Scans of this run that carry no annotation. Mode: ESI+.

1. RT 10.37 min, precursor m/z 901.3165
901.3140  100.0
614.9010  1.7
613.8930  23.8
612.8858  14.8
598.8729  1.2
597.8631  15.2
596.8600  28.0
595.8471  1.3

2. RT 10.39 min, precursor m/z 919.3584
919.3541  100.0
916.4211  2.3
615.9037  13.8
614.8945  73.5
613.8908  56.3
612.8881  8.9

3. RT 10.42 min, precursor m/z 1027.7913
1027.7904  100.0
975.2794  9.1
975.2411  10.1
924.3249  7.8
922.3084  48.6
445.1297  10.3
429.0829  11.2
372.1026  9.5
371.1032  27.4
356.0734  15.3
355.0688  29.8
341.0201  8.5
281.0502  12.9
266.9975  7.9

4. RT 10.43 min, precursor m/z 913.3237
913.3210  100.0
613.8917  8.4
612.8861  18.3
611.8798  29.4
610.8738  41.0
609.8675  46.7
608.8611  42.0
607.8544  4.7

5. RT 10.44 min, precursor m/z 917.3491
917.3452  100.0
914.4139  3.2
614.8970  17.6
613.8907  67.7
612.8847  87.4
611.8798  23.7

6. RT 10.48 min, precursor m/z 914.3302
914.3292  100.0
613.8931  7.0
612.8859  16.2
611.8806  27.0
610.8749  35.5
609.8672  30.8
608.8579  3.5

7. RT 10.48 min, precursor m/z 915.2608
614.8929  3.3
613.8903  25.5
612.8846  63.4
611.8787  100.0
610.8721  94.1
609.8630  10.9

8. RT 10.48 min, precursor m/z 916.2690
614.8945  4.8
613.8922  39.4
612.8862  91.2
611.8791  100.0
610.8712  11.5

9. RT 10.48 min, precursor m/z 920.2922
616.9012  4.4
615.8977  100.0
614.8949  84.1
613.8885  32.4

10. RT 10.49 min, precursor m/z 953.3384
953.3448  100.0
936.6755  9.2
923.3405  6.7
923.3164  17.2
923.2877  2.4
906.6628  7.3
876.6016  1.2
864.5642  2.4
846.5536  26.9
846.5001  4.7
636.3610  3.0
622.3107  5.5
622.2852  2.0
59.0622  6.5

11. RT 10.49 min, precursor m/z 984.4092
984.4056  100.0
925.3364  4.1
924.2977  8.1
742.1164  7.3
88.1106  12.5

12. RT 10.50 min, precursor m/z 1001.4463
1001.4448  100.0
971.9763  2.1
966.6709  12.7
941.5177  16.7
919.3275  9.3
919.2968  21.2
919.2568  25.6
916.2401  16.4
894.6375  6.1
818.5265  3.9
615.9094  5.1
102.1386  2.1
102.1281  8.8

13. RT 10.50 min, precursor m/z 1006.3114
1006.3042  93.3
971.5583  5.8
962.2956  3.9
946.3506  3.8
924.3112  100.0
921.3375  7.6
921.2958  62.5

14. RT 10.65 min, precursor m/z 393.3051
281.1634  10.9
280.1628  9.3
169.0391  7.4
168.0363  13.3
167.0325  12.0
151.0271  60.3
150.0257  90.1
149.0222  100.0
71.0857  4.7
57.0724  3.6

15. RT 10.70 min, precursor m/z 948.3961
948.3953  100.0
945.3409  0.9
646.9343  0.9
645.9471  5.5
644.9426  20.5
643.9353  21.4
642.9234  0.9
614.8802  0.7
613.8863  3.2
612.8858  9.7
611.8817  8.7
610.8823  0.8

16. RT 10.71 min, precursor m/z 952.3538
949.2953  8.2
935.6832  7.0
905.6390  23.0
887.6459  13.6
875.5915  24.7
845.5430  100.0
647.9534  69.1
646.9848  7.8
646.9502  57.7
645.9465  19.0
621.3004  38.0
615.9002  25.4
614.9025  32.5
613.8726  10.3

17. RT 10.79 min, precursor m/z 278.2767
218.0678  3.5
205.0845  12.7
158.0113  19.6
149.0220  100.0
121.0265  3.6
98.9753  8.8

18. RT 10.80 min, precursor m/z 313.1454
295.2057  4.6
281.2471  3.6
271.9303  3.5
269.0357  4.4
263.2357  11.6
257.2452  7.7
253.0047  3.4
239.0756  5.7
222.1171  3.2
205.0848  33.2
149.0220  100.0
121.0274  7.0
105.0268  3.8
91.0540  65.3

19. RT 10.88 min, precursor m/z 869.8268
869.8260  100.0
582.5434  81.2
581.5405  95.8
580.5377  59.0
579.5348  14.8

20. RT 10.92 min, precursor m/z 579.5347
579.5354  100.0
301.1412  81.9

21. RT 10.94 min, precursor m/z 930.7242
930.7297  100.0
872.7769  46.1
871.7702  11.0
819.5289  2.6

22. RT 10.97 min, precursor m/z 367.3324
367.3375  15.3
89.1160  34.8
88.1126  100.0

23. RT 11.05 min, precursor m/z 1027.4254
1027.4337  87.9
902.3472  3.2
760.0208  11.8
635.9410  11.7
634.9351  100.0
633.9285  11.6

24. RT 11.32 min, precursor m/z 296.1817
279.1590  17.5
205.0853  16.1
149.0226  100.0
121.0278  3.5

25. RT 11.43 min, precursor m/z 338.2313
321.3154  4.6
279.1544  4.7
149.0225  9.6
88.1128  3.3
60.0825  23.9
60.0651  15.8
59.0623  100.0

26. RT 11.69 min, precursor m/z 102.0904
102.0898  24.6
74.0973  11.5
60.0828  51.8
60.0465  100.0
58.0671  17.3
57.0718  3.8

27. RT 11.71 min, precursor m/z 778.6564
778.6588  86.5
761.6359  13.3
743.6238  100.0
725.6119  12.5
701.5724  3.7
491.3387  3.7
473.3277  27.3
461.2948  6.9
237.0430  3.8
221.0467  20.0
193.0144  4.4

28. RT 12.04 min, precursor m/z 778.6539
778.6601  84.9
761.6323  11.8
760.6496  3.6
743.6238  100.0
725.6108  12.0
713.5577  3.2
473.3289  29.0
461.2904  6.1
237.0420  3.0
221.0460  18.5
193.0154  3.7

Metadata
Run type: standard
Material: lipid standards
Method: QTOF positive mode
Title: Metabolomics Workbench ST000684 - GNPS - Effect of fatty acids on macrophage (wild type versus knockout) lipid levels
